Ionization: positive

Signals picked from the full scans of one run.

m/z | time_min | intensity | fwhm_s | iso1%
544.464 | 15.30 | 1.5e1 | 8 | -
100.010 | 15.31 | 5.9e1 | 5 | -
314.272 | 15.31 | 4.4e1 | 7 | -
650.651 | 15.31 | 2.7e1 | 4 | -
110.016 | 15.31 | 2.3e1 | 12 | -
100.957 | 15.31 | 2.2e1 | 3 | -
638.639 | 15.31 | 2.7e1 | 6 | -
167.985 | 15.31 | 1.9e1 | 13 | -
561.515 | 15.31 | 1.9e1 | 8 | -
600.552 | 15.31 | 1.5e1 | 4 | -
689.665 | 15.31 | 1.1e1 | 5 | -
578.547 | 15.32 | 4.9e1 | 8 | -
453.777 | 15.32 | 3.9e1 | 9 | -
692.689 | 15.32 | 1.7e1 | 5 | -
337.259 | 15.32 | 1.6e1 | 8 | -
591.556 | 15.32 | 1.6e1 | 4 | -
670.625 | 15.32 | 1.4e1 | 5 | -
552.540 | 15.33 | 4.3e1 | 5 | -
660.624 | 15.33 | 2.4e1 | 7 | -
570.575 | 15.33 | 2.0e1 | 9 | -
188.973 | 15.33 | 1.2e1 | 5 | -
371.101 | 15.34 | 6.7e1 | 4 | -
541.191 | 15.34 | 6.6e1 | 4 | -
559.123 | 15.34 | 6.0e1 | 3 | -
584.203 | 15.34 | 3.7e1 | 3 | -
562.533 | 15.34 | 3.3e1 | 5 | -
593.560 | 15.34 | 3.2e1 | 3 | -
265.249 | 15.34 | 2.7e1 | 4 | -
498.491 | 15.34 | 2.2e1 | 9 | -
535.500 | 15.34 | 2.0e1 | 5 | -
564.536 | 15.35 | 4.6e1 | 6 | -
510.497 | 15.35 | 3.7e1 | 7 | -
560.121 | 15.35 | 3.6e1 | 3 | -
138.974 | 15.35 | 3.1e1 | 5 | -
646.609 | 15.35 | 2.7e1 | 8 | -
678.665 | 15.35 | 2.4e1 | 4 | -
546.496 | 15.35 | 2.4e1 | 3 | -
549.508 | 15.35 | 2.3e1 | 5 | -
645.604 | 15.35 | 1.9e1 | 7 | -
615.249 | 15.36 | 6.1e1 | 4 | -
641.237 | 15.36 | 4.3e1 | 3 | -
578.556 | 15.36 | 4.1e1 | 15 | -
548.502 | 15.36 | 4.0e1 | 8 | -
539.179 | 15.36 | 3.0e1 | 10 | -
630.572 | 15.36 | 2.2e1 | 6 | -
413.258 | 15.36 | 2.2e1 | 7 | -
156.991 | 15.36 | 2.1e1 | 5 | -
544.479 | 15.36 | 1.8e1 | 5 | -
866.554 | 15.36 | 1.5e1 | 6 | -
599.410 | 15.37 | 4.0e1 | 3 | -
270.275 | 15.37 | 3.2e1 | 6 | -
572.508 | 15.37 | 2.8e1 | 9 | -
635.625 | 15.37 | 1.7e1 | 6 | -
207.013 | 15.37 | 1.2e1 | 4 | -
270.282 | 15.37 | 4.7e1 | 3 | -
552.533 | 15.37 | 4.3e1 | 3 | -
523.490 | 15.37 | 3.0e1 | 4 | -
616.576 | 15.37 | 2.9e1 | 5 | -
605.569 | 15.37 | 2.7e1 | 5 | -
555.556 | 15.37 | 1.7e1 | 8 | -
617.416 | 15.38 | 5.4e1 | 4 | -
467.281 | 15.38 | 4.5e1 | 8 | -
568.564 | 15.38 | 4.1e1 | 12 | -
636.629 | 15.38 | 3.4e1 | 5 | -
284.912 | 15.38 | 3.3e1 | 6 | -
621.602 | 15.38 | 3.2e1 | 3 | -
829.523 | 15.38 | 2.4e1 | 3 | -
616.399 | 15.38 | 2.3e1 | 3 | -
649.390 | 15.38 | 1.5e1 | 3 | -
186.978 | 15.39 | 5.0e1 | 16 | -
534.490 | 15.39 | 3.7e1 | 10 | -
465.249 | 15.39 | 2.4e1 | 6 | -
577.536 | 15.39 | 2.3e1 | 6 | -
529.243 | 15.39 | 2.1e1 | 4 | -
484.473 | 15.39 | 1.8e1 | 11 | -
102.128 | 15.39 | 1.6e1 | 6 | -
524.513 | 15.40 | 5.3e1 | 5 | -
550.519 | 15.40 | 4.9e1 | 4 | 46
608.603 | 15.40 | 4.7e1 | 11 | -
650.646 | 15.40 | 3.4e1 | 4 | -
614.563 | 15.40 | 2.6e1 | 4 | -
627.533 | 15.40 | 1.5e1 | 4 | -
657.588 | 15.40 | 1.4e1 | 7 | -
183.964 | 15.40 | 1.3e1 | 6 | -
145.953 | 15.41 | 5.3e1 | 5 | -
565.541 | 15.41 | 2.9e1 | 7 | -
482.459 | 15.41 | 2.6e1 | 4 | -
607.591 | 15.41 | 2.5e1 | 6 | -
542.551 | 15.41 | 1.8e1 | 9 | -
630.595 | 15.42 | 2.9e1 | 6 | -
603.554 | 15.42 | 2.0e1 | 10 | -
112.083 | 15.42 | 2.0e1 | 11 | -
500.516 | 15.42 | 1.2e1 | 8 | -
580.574 | 15.42 | 4.9e1 | 5 | -
532.477 | 15.42 | 2.9e1 | 10 | -
492.448 | 15.42 | 1.8e1 | 6 | -
620.589 | 15.43 | 4.7e1 | 4 | -
510.485 | 15.43 | 4.6e1 | 5 | -
536.516 | 15.43 | 4.5e1 | 13 | -
562.523 | 15.43 | 4.3e1 | 7 | -
245.876 | 15.43 | 4.2e1 | 7 | -
522.496 | 15.43 | 4.2e1 | 12 | -
586.529 | 15.43 | 2.2e1 | 4 | -
481.305 | 15.43 | 1.8e1 | 3 | -
618.580 | 15.44 | 4.3e1 | 6 | -
115.967 | 15.44 | 4.1e1 | 10 | -
549.515 | 15.44 | 2.7e1 | 6 | -
715.168 | 15.44 | 2.2e1 | 5 | -
525.507 | 15.44 | 2.0e1 | 3 | -
256.905 | 15.44 | 1.6e1 | 7 | -
314.275 | 15.45 | 3.5e1 | 7 | -
453.782 | 15.45 | 3.1e1 | 9 | -
551.533 | 15.45 | 2.6e1 | 6 | -
704.690 | 15.45 | 2.1e1 | 10 | -
604.564 | 15.46 | 4.5e1 | 4 | -
508.273 | 15.46 | 4.4e1 | 3 | -
534.501 | 15.46 | 3.8e1 | 3 | -
317.280 | 15.46 | 3.7e1 | 4 | -
624.630 | 15.46 | 3.3e1 | 5 | 52
607.587 | 15.46 | 2.9e1 | 6 | -
546.476 | 15.46 | 2.9e1 | 3 | -
509.473 | 15.46 | 2.4e1 | 5 | -
103.957 | 15.46 | 1.9e1 | 9 | -
583.598 | 15.46 | 1.6e1 | 4 | -
629.582 | 15.46 | 1.5e1 | 9 | -
548.512 | 15.47 | 4.4e1 | 13 | -
590.554 | 15.47 | 4.1e1 | 9 | -
526.521 | 15.47 | 3.7e1 | 3 | -
646.612 | 15.47 | 3.5e1 | 8 | -
529.260 | 15.47 | 2.1e1 | 3 | -
338.336 | 15.48 | 4.6e1 | 4 | -
482.450 | 15.48 | 3.3e1 | 3 | -
593.576 | 15.48 | 2.5e1 | 8 | -
702.675 | 15.48 | 2.5e1 | 5 | -
617.559 | 15.48 | 2.0e1 | 4 | -
561.524 | 15.48 | 2.0e1 | 4 | -
182.961 | 15.48 | 5.4e1 | 14 | -
145.957 | 15.48 | 4.4e1 | 11 | -
527.538 | 15.48 | 2.5e1 | 7 | -
615.555 | 15.48 | 2.3e1 | 5 | -
651.622 | 15.48 | 2.0e1 | 6 | -
678.683 | 15.48 | 1.8e1 | 3 | -
336.312 | 15.48 | 1.6e1 | 4 | -
533.470 | 15.48 | 1.6e1 | 7 | -
578.546 | 15.49 | 4.9e1 | 4 | -
562.521 | 15.49 | 4.3e1 | 3 | -
610.602 | 15.49 | 4.1e1 | 5 | -
146.977 | 15.49 | 3.2e1 | 7 | -
664.650 | 15.49 | 2.4e1 | 6 | -
504.433 | 15.49 | 1.6e1 | 4 | -
677.666 | 15.49 | 1.4e1 | 5 | -
101.966 | 15.49 | 1.3e1 | 5 | -
550.534 | 15.50 | 6.1e1 | 7 | -
186.983 | 15.50 | 4.5e1 | 4 | -
165.991 | 15.50 | 3.1e1 | 10 | -
117.962 | 15.50 | 2.1e1 | 11 | -
544.483 | 15.50 | 1.8e1 | 3 | -
470.458 | 15.50 | 1.7e1 | 4 | -
357.255 | 15.50 | 1.7e1 | 4 | -
559.486 | 15.50 | 1.3e1 | 4 | -
490.415 | 15.50 | 1.2e1 | 7 | -
622.608 | 15.51 | 6.2e1 | 4 | -
144.980 | 15.51 | 5.9e1 | 19 | -
548.503 | 15.51 | 4.3e1 | 4 | -
534.493 | 15.51 | 3.9e1 | 4 | -
660.622 | 15.51 | 3.3e1 | 5 | -
589.541 | 15.51 | 2.7e1 | 8 | -
498.495 | 15.51 | 2.3e1 | 7 | -
671.625 | 15.51 | 2.2e1 | 4 | -
637.644 | 15.51 | 1.9e1 | 9 | -
558.484 | 15.51 | 1.6e1 | 4 | -
302.963 | 15.51 | 1.4e1 | 5 | -
167.989 | 15.51 | 1.2e1 | 5 | -
566.555 | 15.52 | 5.2e1 | 19 | -
508.264 | 15.52 | 4.2e1 | 3 | -
142.991 | 15.52 | 3.1e1 | 18 | -
605.566 | 15.52 | 2.7e1 | 3 | -
136.025 | 15.52 | 1.6e1 | 5 | -
592.576 | 15.53 | 5.5e1 | 7 | -
636.630 | 15.53 | 4.4e1 | 4 | -
634.611 | 15.53 | 4.2e1 | 6 | -
512.506 | 15.53 | 3.7e1 | 4 | -
547.484 | 15.53 | 2.8e1 | 2 | -
609.623 | 15.53 | 2.4e1 | 4 | -
505.239 | 15.53 | 2.4e1 | 4 | -
567.540 | 15.53 | 2.1e1 | 6 | -
599.400 | 15.53 | 1.6e1 | 4 | -
652.552 | 15.53 | 1.2e1 | 4 | -
554.554 | 15.53 | 4.1e1 | 9 | -
621.603 | 15.53 | 3.7e1 | 4 | -
144.983 | 15.54 | 5.8e1 | 4 | -
650.643 | 15.54 | 3.7e1 | 10 | -
494.457 | 15.54 | 2.6e1 | 5 | -
581.569 | 15.54 | 2.6e1 | 5 | -
631.577 | 15.54 | 2.4e1 | 4 | -
335.305 | 15.54 | 2.4e1 | 5 | -
564.532 | 15.55 | 6.2e1 | 3 | -
596.597 | 15.55 | 4.8e1 | 11 | -
245.877 | 15.55 | 3.4e1 | 5 | -
576.538 | 15.56 | 5.3e1 | 14 | -
508.270 | 15.56 | 3.5e1 | 4 | -
518.470 | 15.56 | 1.7e1 | 4 | -
536.515 | 15.57 | 4.2e1 | 5 | -
632.603 | 15.57 | 3.3e1 | 8 | -
423.306 | 15.57 | 3.2e1 | 4 | -
553.535 | 15.57 | 2.8e1 | 6 | -
442.322 | 15.57 | 1.9e1 | 4 | -
627.554 | 15.57 | 1.4e1 | 7 | -
185.983 | 15.57 | 1.2e1 | 6 | -
538.521 | 15.58 | 5.6e1 | 3 | -
537.513 | 15.58 | 2.5e1 | 5 | -
927.210 | 15.58 | 2.4e1 | 5 | -
313.900 | 15.58 | 1.2e1 | 10 | -
550.525 | 15.59 | 6.0e1 | 14 | -
563.524 | 15.59 | 3.3e1 | 6 | -
482.457 | 15.59 | 2.5e1 | 5 | -
617.574 | 15.59 | 2.3e1 | 6 | -
603.557 | 15.59 | 2.2e1 | 6 | -
182.965 | 15.59 | 5.8e1 | 10 | -
568.567 | 15.59 | 4.6e1 | 4 | -
498.492 | 15.59 | 2.3e1 | 3 | -
715.193 | 15.59 | 2.1e1 | 6 | -
380.333 | 15.59 | 1.9e1 | 4 | -
706.709 | 15.59 | 1.7e1 | 4 | -
465.259 | 15.59 | 1.6e1 | 4 | -
594.588 | 15.60 | 6.2e1 | 20 | -
576.546 | 15.60 | 4.9e1 | 4 | -
651.643 | 15.60 | 2.3e1 | 5 | -
182.188 | 15.60 | 2.1e1 | 4 | -
528.561 | 15.60 | 1.7e1 | 4 | -
531.255 | 15.60 | 1.3e1 | 4 | -
141.984 | 15.61 | 6.6e1 | 5 | -
622.610 | 15.61 | 5.2e1 | 7 | -
634.619 | 15.61 | 4.8e1 | 4 | -
510.489 | 15.61 | 4.3e1 | 5 | -
523.494 | 15.61 | 2.6e1 | 11 | -
688.658 | 15.61 | 2.6e1 | 6 | -
702.654 | 15.61 | 2.2e1 | 5 | -
500.506 | 15.61 | 1.3e1 | 3 | -
590.557 | 15.62 | 5.8e1 | 5 | -
574.523 | 15.62 | 4.5e1 | 21 | -
610.601 | 15.62 | 4.2e1 | 3 | -
508.488 | 15.62 | 3.3e1 | 5 | -
619.601 | 15.62 | 3.0e1 | 6 | -
506.451 | 15.62 | 2.1e1 | 3 | -
540.543 | 15.63 | 4.9e1 | 13 | -
520.475 | 15.63 | 3.6e1 | 10 | -
716.684 | 15.63 | 2.2e1 | 4 | -
661.638 | 15.63 | 2.1e1 | 3 | -
380.337 | 15.63 | 2.1e1 | 7 | -
505.267 | 15.63 | 1.9e1 | 4 | -
583.598 | 15.63 | 1.9e1 | 5 | -
730.709 | 15.63 | 1.5e1 | 4 | -
624.630 | 15.64 | 3.6e1 | 3 | -
496.474 | 15.64 | 3.4e1 | 10 | -
579.558 | 15.64 | 3.0e1 | 10 | -
546.489 | 15.64 | 2.8e1 | 5 | -
513.525 | 15.64 | 1.5e1 | 4 | -
543.187 | 15.64 | 1.5e1 | 4 | -
553.556 | 15.64 | 3.9e1 | 4 | -
605.563 | 15.64 | 3.1e1 | 8 | -
560.508 | 15.64 | 3.1e1 | 10 | -
498.491 | 15.64 | 2.5e1 | 6 | -
422.307 | 15.64 | 2.2e1 | 4 | -
453.786 | 15.64 | 2.2e1 | 6 | -
518.468 | 15.64 | 1.9e1 | 6 | -
144.980 | 15.65 | 5.2e1 | 4 | -
616.574 | 15.65 | 3.5e1 | 13 | -
690.687 | 15.65 | 2.0e1 | 4 | -
599.398 | 15.66 | 5.2e1 | 4 | -
616.407 | 15.66 | 3.3e1 | 3 | -
245.880 | 15.66 | 3.2e1 | 10 | -
621.593 | 15.66 | 3.1e1 | 7 | -
467.274 | 15.66 | 2.7e1 | 4 | -
539.520 | 15.66 | 2.7e1 | 11 | -
651.651 | 15.66 | 2.5e1 | 5 | -
631.589 | 15.66 | 2.3e1 | 4 | -
544.469 | 15.66 | 1.9e1 | 8 | -
529.245 | 15.66 | 1.7e1 | 6 | -
626.654 | 15.66 | 1.7e1 | 3 | -
371.263 | 15.66 | 1.6e1 | 4 | -
566.553 | 15.67 | 5.7e1 | 8 | -
145.955 | 15.67 | 3.6e1 | 9 | -
610.617 | 15.67 | 3.5e1 | 9 | -
644.594 | 15.67 | 3.0e1 | 6 | -
549.510 | 15.67 | 2.6e1 | 6 | -
693.696 | 15.67 | 2.5e1 | 5 | -
666.675 | 15.67 | 2.4e1 | 5 | -
485.285 | 15.67 | 2.1e1 | 3 | -
588.531 | 15.68 | 3.2e1 | 5 | -
413.267 | 15.68 | 1.6e1 | 6 | -
636.623 | 15.69 | 5.2e1 | 4 | -
565.549 | 15.69 | 3.5e1 | 5 | -
521.484 | 15.69 | 1.8e1 | 5 | -
103.957 | 15.69 | 1.7e1 | 5 | -
533.480 | 15.69 | 1.5e1 | 4 | -
141.982 | 15.70 | 5.8e1 | 6 | -
186.978 | 15.70 | 4.9e1 | 10 | -
558.496 | 15.70 | 2.8e1 | 9 | -
286.908 | 15.70 | 1.4e1 | 4 | -
602.555 | 15.70 | 4.1e1 | 13 | -
223.988 | 15.70 | 3.6e1 | 19 | -
648.624 | 15.71 | 4.8e1 | 5 | -
571.394 | 15.71 | 4.3e1 | 3 | -
508.478 | 15.71 | 4.1e1 | 22 | -
700.632 | 15.71 | 2.6e1 | 6 | -
564.539 | 15.72 | 7.0e1 | 10 | -
636.635 | 15.72 | 4.1e1 | 4 | -
662.650 | 15.72 | 3.9e1 | 9 | -
586.520 | 15.72 | 3.4e1 | 3 | -
506.456 | 15.72 | 2.7e1 | 7 | -
542.552 | 15.72 | 2.4e1 | 7 | -
340.342 | 15.72 | 2.2e1 | 4 | -
511.489 | 15.72 | 2.2e1 | 6 | -
794.570 | 15.72 | 1.8e1 | 5 | -
583.583 | 15.72 | 1.4e1 | 4 | -
928.256 | 15.72 | 1.3e1 | 6 | -
618.586 | 15.73 | 5.3e1 | 12 | -
638.638 | 15.73 | 4.0e1 | 10 | -
650.633 | 15.73 | 3.3e1 | 2 | -
603.545 | 15.73 | 2.8e1 | 7 | -
525.502 | 15.73 | 2.1e1 | 3 | -
449.267 | 15.73 | 2.0e1 | 6 | -
623.610 | 15.74 | 3.5e1 | 5 | -
100.011 | 15.74 | 3.4e1 | 12 | -
553.550 | 15.74 | 3.3e1 | 5 | -
702.681 | 15.74 | 2.4e1 | 7 | -
541.543 | 15.74 | 2.2e1 | 13 | -
102.079 | 15.74 | 1.4e1 | 4 | -
550.525 | 15.75 | 6.2e1 | 5 | 55
624.629 | 15.75 | 3.6e1 | 6 | -
365.266 | 15.75 | 3.5e1 | 8 | -
522.500 | 15.75 | 3.5e1 | 6 | -
658.611 | 15.75 | 3.4e1 | 5 | -
115.963 | 15.75 | 2.5e1 | 4 | -
704.687 | 15.75 | 2.3e1 | 3 | -
527.528 | 15.75 | 2.0e1 | 4 | -
698.650 | 15.75 | 1.7e1 | 5 | -
620.599 | 15.75 | 6.3e1 | 16 | -
182.966 | 15.75 | 4.5e1 | 4 | -
674.647 | 15.76 | 3.9e1 | 4 | -
664.651 | 15.76 | 3.7e1 | 8 | -
565.539 | 15.76 | 3.6e1 | 8 | -
672.626 | 15.76 | 2.8e1 | 7 | -
591.553 | 15.76 | 2.5e1 | 4 | -
569.571 | 15.76 | 2.2e1 | 4 | -
786.493 | 15.76 | 2.1e1 | 5 | -
581.575 | 15.77 | 3.9e1 | 8 | -
509.325 | 15.77 | 2.6e1 | 3 | -
600.410 | 15.77 | 2.4e1 | 7 | -
186.979 | 15.78 | 4.5e1 | 7 | -
567.559 | 15.78 | 4.0e1 | 7 | -
602.545 | 15.78 | 3.7e1 | 4 | -
676.659 | 15.78 | 3.6e1 | 6 | -
614.540 | 15.78 | 3.4e1 | 4 | -
673.634 | 15.78 | 2.3e1 | 6 | -
698.631 | 15.78 | 1.7e1 | 6 | -
622.616 | 15.79 | 5.9e1 | 7 | -
567.550 | 15.79 | 4.5e1 | 12 | -
630.570 | 15.79 | 4.2e1 | 6 | -
662.638 | 15.79 | 4.0e1 | 4 | -
182.958 | 15.79 | 4.0e1 | 7 | -
572.481 | 15.79 | 2.8e1 | 3 | -
102.128 | 15.79 | 1.8e1 | 5 | -
490.419 | 15.79 | 1.4e1 | 5 | -
486.502 | 15.79 | 1.3e1 | 5 | -
552.539 | 15.80 | 6.4e1 | 26 | -
538.521 | 15.80 | 6.2e1 | 10 | -
590.550 | 15.80 | 5.9e1 | 16 | -
526.524 | 15.80 | 4.0e1 | 5 | -
614.562 | 15.80 | 3.6e1 | 5 | -
642.585 | 15.80 | 2.8e1 | 4 | -
489.333 | 15.80 | 1.4e1 | 6 | -
144.983 | 15.81 | 6.7e1 | 13 | -
576.537 | 15.81 | 5.3e1 | 7 | -
534.485 | 15.81 | 4.5e1 | 8 | -
510.487 | 15.81 | 4.4e1 | 5 | -
605.570 | 15.81 | 3.5e1 | 4 | -
546.489 | 15.81 | 3.0e1 | 6 | -
284.908 | 15.81 | 2.4e1 | 17 | -
625.629 | 15.81 | 2.2e1 | 3 | -
592.566 | 15.81 | 6.3e1 | 21 | -
548.505 | 15.81 | 4.5e1 | 15 | -
661.630 | 15.81 | 2.9e1 | 5 | -
663.657 | 15.81 | 2.3e1 | 3 | -
516.445 | 15.81 | 2.1e1 | 6 | -
694.705 | 15.81 | 1.7e1 | 4 | -
105.958 | 15.81 | 1.4e1 | 5 | -
354.193 | 15.82 | 7.0e1 | 5 | -
536.510 | 15.82 | 5.1e1 | 22 | -
140.996 | 15.82 | 4.5e1 | 4 | -
356.194 | 15.82 | 3.4e1 | 4 | -
563.521 | 15.82 | 3.1e1 | 7 | -
554.551 | 15.83 | 6.6e1 | 24 | -
618.577 | 15.83 | 5.4e1 | 6 | -
407.325 | 15.83 | 5.3e1 | 6 | -
579.559 | 15.83 | 4.7e1 | 9 | -
496.476 | 15.83 | 3.0e1 | 4 | -
525.507 | 15.83 | 2.9e1 | 8 | -
716.687 | 15.83 | 2.4e1 | 6 | -
